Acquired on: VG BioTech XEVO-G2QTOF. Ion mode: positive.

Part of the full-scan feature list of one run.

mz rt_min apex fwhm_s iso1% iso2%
215.015 0.90 4.8e2 3 - -
252.977 0.90 4.2e2 1 - -
167.020 0.90 3.5e2 1 - -
381.082 0.90 4.2e2 2 - -
214.060 0.90 6.3e2 1 - -
148.078 0.90 3.0e2 1 - -
249.034 0.90 2.9e2 1 - -
291.126 0.90 3.5e2 1 - -
127.039 0.91 3.2e2 2 - -
259.111 0.91 2.8e2 2 - -
139.915 0.91 2.6e2 1 - -
176.104 0.91 4.4e2 2 - -
176.123 0.91 2.7e2 2 - -
310.823 0.92 6.6e2 0 - -
134.056 0.93 2.7e2 1 - -
212.841 0.93 3.8e2 1 - -
407.909 0.93 4.1e2 1 - -
212.848 0.93 3.1e2 1 - -
467.040 0.93 4.6e2 1 - -
455.116 0.93 4.1e2 0 - -
369.950 0.93 3.0e2 1 - -
203.149 0.94 2.6e2 0 - -
565.000 0.94 6.3e2 1 - -
353.083 0.94 6.0e2 2 - -
407.900 0.94 4.3e2 1 - -
203.143 0.94 2.7e2 1 - -
760.058 0.94 3.4e2 1 - -
136.078 0.94 2.8e2 1 - -
624.131 0.94 4.4e2 1 - -
819.193 0.94 4.0e2 1 - -
143.079 0.94 2.7e2 1 - -
199.062 0.94 2.7e2 1 - -
344.128 0.94 3.4e2 1 - -
662.083 0.94 3.0e2 1 - -
205.081 0.94 2.6e2 1 - -
624.145 0.95 3.6e2 1 - -
431.073 0.95 4.4e2 1 28 -
586.175 0.95 5.8e2 1 - -
191.102 0.95 4.3e2 3 - -
261.033 0.95 3.4e2 0 - -
328.114 0.95 3.9e2 1 - -
247.053 0.95 2.8e2 1 - -
397.053 0.95 4.6e2 1 - -
176.103 0.95 3.5e2 1 - -
263.085 0.96 3.6e2 2 - -
633.100 0.96 3.4e2 1 - -
177.062 0.96 3.1e2 1 - -
343.138 0.96 2.8e2 1 - -
612.153 0.96 2.8e2 1 - -
671.064 0.96 4.2e2 2 36 41
539.144 0.96 3.8e2 2 - -
515.965 0.96 3.7e2 2 - -
203.152 0.96 3.3e2 1 - -
671.076 0.96 5.4e2 1 28 -
143.035 0.96 2.7e2 1 - -
325.075 0.96 4.4e2 2 - -
591.113 0.96 3.4e2 2 - -
591.067 0.96 3.0e2 1 - -
294.042 0.96 2.9e2 1 - -
370.170 0.97 2.7e2 1 - -
361.102 0.97 2.6e2 1 - -
276.001 0.97 4.7e2 1 - -
130.033 0.97 4.1e2 2 - -
458.188 0.97 3.5e2 2 21 -
477.008 0.97 3.0e2 2 - -
157.015 0.97 2.8e2 1 - -
584.132 0.97 3.7e2 1 - -
184.076 0.97 3.5e2 2 - -
337.087 0.97 3.0e2 1 - -
554.152 0.97 6.0e2 1 - -
145.050 0.97 4.7e2 3 - -
128.052 0.97 5.3e2 2 - -
591.079 0.97 4.2e2 1 - -
124.037 0.97 3.9e2 2 - -
129.038 0.97 3.6e2 1 - -
584.110 0.97 3.1e2 1 - -
247.062 0.97 2.8e2 1 - -
132.049 0.98 5.6e2 1 - -
477.016 0.98 5.5e2 1 - -
612.165 0.98 5.5e2 3 36 -
795.145 0.98 3.8e2 2 - -
313.124 0.98 3.7e2 1 - -
113.023 0.98 2.8e2 1 - -
383.077 0.98 5.0e2 2 - -
250.015 0.98 4.9e2 1 - -
124.040 0.98 4.2e2 2 - -
276.006 0.98 3.5e2 1 - -
539.116 0.98 3.1e2 1 - -
129.018 0.98 5.1e2 2 - -
184.072 0.98 4.3e2 3 - -
118.032 0.98 4.1e2 2 - -
115.040 0.98 3.1e2 1 - -
131.033 0.98 4.5e2 2 - -
913.061 0.98 3.4e2 1 - -
133.063 0.98 3.1e2 1 - -
163.060 0.98 2.7e2 2 - -
233.999 0.98 2.6e2 1 - -
383.082 0.98 5.6e2 1 - -
157.013 0.98 3.9e2 1 - -
129.059 0.98 3.5e2 1 - -
591.112 0.98 2.6e2 2 - -
478.009 0.98 6.6e2 1 - -
175.024 0.98 4.4e2 3 - -
461.994 0.98 2.8e2 2 - -
129.035 0.98 2.7e2 1 - -
664.117 0.99 4.8e2 2 - -
189.040 0.99 4.2e2 4 - -
504.166 0.99 3.2e2 1 - -
174.073 0.99 3.0e2 1 - -
543.131 0.99 2.9e2 1 - -
612.178 0.99 5.0e2 1 - -
115.037 0.99 3.3e2 1 - -
473.158 0.99 2.6e2 1 - -
337.090 0.99 5.5e2 1 - -
174.076 0.99 3.2e2 2 - -
633.101 0.99 2.7e2 1 - -
179.051 0.99 4.1e2 1 - -
128.054 0.99 3.8e2 1 - -
146.064 0.99 5.3e2 2 - -
236.020 0.99 5.2e2 2 - -
210.061 0.99 4.0e2 2 - -
348.074 0.99 3.1e2 2 - -
745.145 1.00 3.2e2 1 - -
503.148 1.00 3.8e2 1 44 36
342.133 1.00 2.9e2 1 - -
198.067 1.00 5.5e2 1 - -
236.016 1.00 4.5e2 1 - -
179.047 1.00 4.4e2 1 - -
256.077 1.00 3.1e2 1 - -
143.034 1.00 3.0e2 1 - -
783.083 1.00 2.8e2 0 - -
250.016 1.01 4.5e2 1 - -
197.050 1.01 6.0e2 1 - -
503.143 1.01 5.4e2 0 - -
332.130 1.01 5.2e2 1 - -
182.029 1.01 4.5e2 0 - -
503.159 1.01 4.2e2 1 - -
184.076 1.01 3.3e2 1 - -
162.023 1.02 3.2e2 1 - -
313.139 1.02 3.7e2 1 - -
346.046 1.02 6.4e2 1 - -
198.056 1.02 4.3e2 1 - -
141.959 1.02 3.0e2 1 - -
513.972 1.03 4.7e2 1 - -
189.041 1.03 3.6e2 3 - -
148.060 1.03 3.4e2 2 - -
141.016 1.03 3.2e2 1 - -
476.009 1.03 5.0e2 2 - -
104.106 1.03 5.0e2 3 - -
212.062 1.03 4.1e2 2 - -
513.961 1.03 3.5e2 3 - -
244.091 1.03 2.7e2 2 - -
233.060 1.06 3.2e2 3 - -
230.995 1.06 4.7e2 3 - -
197.069 1.06 3.8e2 2 - -
263.087 1.07 4.4e2 1 - -
358.104 1.07 4.6e2 1 - -
147.081 1.08 5.2e2 1 - -
346.044 1.08 4.7e2 1 - -
131.036 1.09 3.0e2 1 - -
234.022 1.09 6.4e2 1 - -
169.034 1.09 2.6e2 1 - -
179.051 1.09 6.1e2 1 - -
258.107 1.09 3.0e2 1 - -
346.038 1.09 3.2e2 1 - -
230.991 1.10 3.9e2 3 - -
141.959 1.10 3.5e2 2 - -
230.987 1.10 4.2e2 1 - -
162.023 1.10 4.2e2 1 - -
127.040 1.11 3.0e2 1 - -
310.092 1.11 3.4e2 1 - -
141.020 1.11 2.8e2 1 - -
133.062 1.11 3.5e2 1 - -
258.113 1.12 2.7e2 1 - -
263.089 1.12 4.9e2 1 - -
234.017 1.12 2.8e2 1 - -
381.083 1.12 5.0e2 1 - -
177.040 1.13 3.9e2 3 - -
172.977 1.13 3.7e2 1 - -
118.087 1.13 5.0e2 1 - -
263.017 1.13 4.1e2 1 - -
381.073 1.13 3.0e2 0 - -
169.036 1.14 3.2e2 0 - -
143.035 1.14 3.5e2 0 - -
172.979 1.15 3.0e2 1 - -
172.976 1.15 2.9e2 1 - -
230.994 1.15 3.8e2 2 - -
141.017 1.15 3.7e2 2 - -
196.043 1.16 3.4e2 1 - -
263.086 1.16 4.0e2 1 - -
358.102 1.17 3.3e2 1 - -
263.018 1.17 3.5e2 0 - -
158.961 1.17 2.7e2 2 - -
263.091 1.18 4.7e2 1 - -
212.061 1.18 3.6e2 3 - -
133.058 1.19 2.7e2 1 - -
157.012 1.19 3.4e2 2 - -
310.093 1.20 3.8e2 3 - -
172.976 1.20 2.8e2 3 - -
141.018 1.20 4.4e2 2 - -
263.015 1.21 3.5e2 2 - -
310.089 1.21 4.6e2 2 - -
175.022 1.21 6.0e2 1 12 -
263.085 1.21 3.4e2 1 - -
230.991 1.22 4.0e2 4 - -
157.013 1.22 3.8e2 3 - -
177.040 1.22 6.6e2 5 - -
310.091 1.23 4.2e2 1 - -
251.067 1.23 2.7e2 1 - -
147.076 1.23 3.7e2 2 - -
129.020 1.23 3.2e2 2 - -
196.046 1.23 4.3e2 2 - -
116.071 1.24 2.8e2 1 - -
141.020 1.24 5.0e2 2 - -
358.097 1.24 4.1e2 1 - -
256.084 1.24 3.7e2 1 - -
124.040 1.24 2.8e2 4 - -
309.103 1.25 2.9e2 1 - -
196.049 1.25 5.2e2 1 - -
310.090 1.25 2.9e2 1 - -
158.962 1.25 5.4e2 2 - -
157.016 1.26 4.2e2 0 - -
141.018 1.26 4.0e2 1 - -
309.095 1.27 6.3e2 2 - -
131.033 1.27 5.9e2 1 - -
158.960 1.27 5.4e2 3 - -
116.071 1.27 3.1e2 1 - -
133.059 1.27 2.9e2 1 - -
358.102 1.28 3.5e2 1 - -
196.068 1.29 3.0e2 1 - -
179.052 1.29 3.1e2 1 - -
174.077 1.29 2.7e2 1 - -
196.049 1.30 5.3e2 3 - -
189.039 1.31 3.3e2 1 - -
130.051 1.31 3.3e2 1 - -
309.096 1.33 4.6e2 2 - -
310.089 1.33 2.8e2 1 - -
179.051 1.33 4.9e2 1 - -
263.090 1.33 2.9e2 1 - -
196.046 1.33 5.1e2 1 - -
189.042 1.35 2.7e2 1 - -
263.089 1.35 3.1e2 0 - -
133.060 1.35 2.7e2 1 - -
186.958 1.36 2.6e2 2 - -
344.077 1.36 3.0e2 1 - -
118.032 1.38 4.4e2 1 - -
382.039 1.39 3.7e2 1 - -
348.071 1.39 4.4e2 3 - -
309.097 1.39 3.9e2 1 - -
358.099 1.40 3.4e2 2 - -
309.100 1.40 4.3e2 1 - -
196.063 1.41 3.3e2 2 - -
182.027 1.41 3.0e2 1 - -
302.131 1.42 2.7e2 1 - -
133.031 1.43 2.9e2 1 - -
233.059 1.43 2.9e2 1 - -
186.959 1.43 2.7e2 1 - -
193.927 1.43 2.6e2 1 - -
358.097 1.45 3.1e2 3 - -
175.120 1.45 4.7e2 1 - -
177.040 1.45 3.4e2 1 - -
133.062 1.46 2.8e2 0 - -
196.065 1.47 4.6e2 2 - -
133.032 1.47 4.2e2 4 - -
358.104 1.47 2.6e2 1 - -
175.119 1.48 4.7e2 2 - -
130.967 1.48 2.7e2 1 - -
169.039 1.49 4.3e2 1 - -
169.034 1.49 5.6e2 1 - -
340.083 1.50 2.6e2 1 - -
358.102 1.50 3.5e2 1 - -
196.047 1.50 6.3e2 9 - -
130.048 1.51 3.5e2 1 - -
130.051 1.51 3.4e2 1 - -
168.066 1.52 3.0e2 1 - -
615.181 1.54 3.2e2 1 38 -
346.046 1.54 2.9e2 2 - -
340.084 1.55 4.8e2 1 22 -
175.120 1.55 4.0e2 3 - -
358.100 1.55 4.4e2 3 - -
130.052 1.55 3.1e2 1 - -
482.104 1.56 4.0e2 1 - -
158.002 1.56 3.1e2 1 - -
168.068 1.56 3.8e2 2 - -
162.025 1.58 4.6e2 1 - -
251.069 1.58 2.8e2 1 - -
310.100 1.58 4.2e2 1 - -
189.041 1.59 3.0e2 1 - -
130.966 1.59 2.9e2 1 - -
186.958 1.59 3.5e2 3 - -
310.093 1.60 3.9e2 1 - -
130.049 1.60 2.7e2 2 - -
396.058 1.62 2.7e2 1 - -
179.052 1.62 3.8e2 1 - -
130.964 1.62 2.7e2 1 - -
175.123 1.63 3.2e2 1 - -
130.049 1.65 3.4e2 1 - -
175.120 1.65 3.1e2 4 - -
186.957 1.66 5.4e2 0 12 -
228.968 1.69 3.1e2 2 - -
186.957 1.70 3.6e2 1 - -
664.125 1.71 3.1e2 1 52 -
928.028 1.72 3.0e2 1 - -
491.979 1.72 4.3e2 1 - -
796.156 1.73 5.8e2 2 - -
797.145 1.73 5.7e2 1 - -
308.095 1.73 5.0e2 1 - -
875.114 1.73 4.1e2 1 - -
129.060 1.73 4.6e2 2 - -
664.108 1.73 2.8e2 1 - -
438.057 1.73 6.2e2 3 - -
929.026 1.73 3.4e2 2 - -
276.003 1.73 6.4e2 2 - -
129.037 1.73 6.0e2 1 - -
476.014 1.74 5.2e2 2 - -
491.974 1.74 5.0e2 2 - -
928.010 1.74 4.8e2 1 - -
875.099 1.74 3.8e2 2 - -
308.091 1.74 5.6e2 3 - -
476.006 1.74 4.1e2 1 - -
769.192 1.75 2.9e2 1 - -
229.155 1.75 2.7e2 1 - -
211.067 1.76 2.6e2 1 - -
141.958 1.76 5.6e2 3 - -
229.158 1.76 3.1e2 2 - -
769.180 1.76 2.6e2 1 - -
124.039 1.77 3.6e2 3 - -
270.101 1.78 6.6e2 1 - -
312.133 1.78 4.1e2 2 - -
286.091 1.78 4.0e2 2 - -
241.158 1.78 3.7e2 1 - -
172.062 1.78 2.9e2 2 - -
186.956 1.79 3.0e2 1 - -
229.155 1.79 2.8e2 1 - -
130.967 1.79 3.4e2 1 - -
186.958 1.80 3.2e2 1 - -
241.156 1.80 5.9e2 4 - -
146.060 1.80 2.7e2 2 - -
190.072 1.81 3.1e2 3 - -
127.038 1.81 6.6e2 1 - -
147.045 1.81 4.8e2 1 - -
257.001 1.81 3.1e2 1 - -
215.110 1.82 3.1e2 1 - -
247.061 1.82 4.5e2 1 - -
328.123 1.82 2.7e2 1 - -
307.085 1.82 5.9e2 2 - -
163.061 1.82 5.9e2 3 - -
308.093 1.82 4.9e2 1 - -
424.068 1.82 3.0e2 1 - -
166.073 1.83 5.9e2 2 - -
209.102 1.83 2.8e2 1 - -
231.086 1.83 4.8e2 2 - -
471.112 1.83 3.8e2 2 - -
424.064 1.83 3.1e2 1 - -
138.093 1.83 3.0e2 1 - -
325.115 1.83 4.5e2 1 - -
163.059 1.84 6.0e2 1 - -
247.057 1.84 5.7e2 2 - -
247.128 1.84 3.2e2 1 - -
333.140 1.84 2.9e2 1 - -
261.040 1.84 2.8e2 1 - -
186.959 1.84 3.2e2 1 - -
210.063 1.86 5.0e2 1 - -
130.965 1.86 4.3e2 1 - -
138.092 1.86 6.4e2 3 - -
372.109 1.86 3.4e2 0 - -
122.070 1.86 3.0e2 1 - -
201.039 1.86 3.4e2 1 - -
307.087 1.87 3.0e2 2 20 -
186.959 1.87 2.8e2 2 - -
210.061 1.87 5.3e2 2 - -
141.959 1.88 4.2e2 3 - -
286.093 1.88 2.8e2 1 - -
210.063 1.89 5.9e2 1 - -
241.157 1.89 6.0e2 2 - -
201.043 1.90 3.1e2 1 - -
175.119 1.90 2.9e2 2 - -
186.955 1.90 3.8e2 1 - -
286.095 1.90 2.7e2 1 - -
160.079 1.91 4.2e2 1 - -
286.089 1.92 2.7e2 1 - -
152.059 1.92 3.6e2 1 - -
299.112 1.93 2.7e2 1 23 -
425.027 1.93 2.9e2 3 - -
186.958 1.94 4.5e2 1 - -
147.047 1.94 4.0e2 2 - -
186.956 1.95 4.9e2 1 - -
241.154 1.95 4.2e2 1 - -
158.003 1.95 3.6e2 2 - -
137.064 1.95 3.6e2 2 - -
130.967 1.96 2.9e2 2 - -
241.158 2.00 3.9e2 2 - -
141.959 2.01 5.5e2 4 - -
241.153 2.01 3.6e2 1 - -
361.143 2.01 3.3e2 1 - -
342.134 2.01 3.1e2 1 - -
342.145 2.02 4.7e2 1 - -
186.957 2.02 4.8e2 3 - -
158.003 2.02 3.1e2 5 - -
342.140 2.02 5.2e2 1 - -
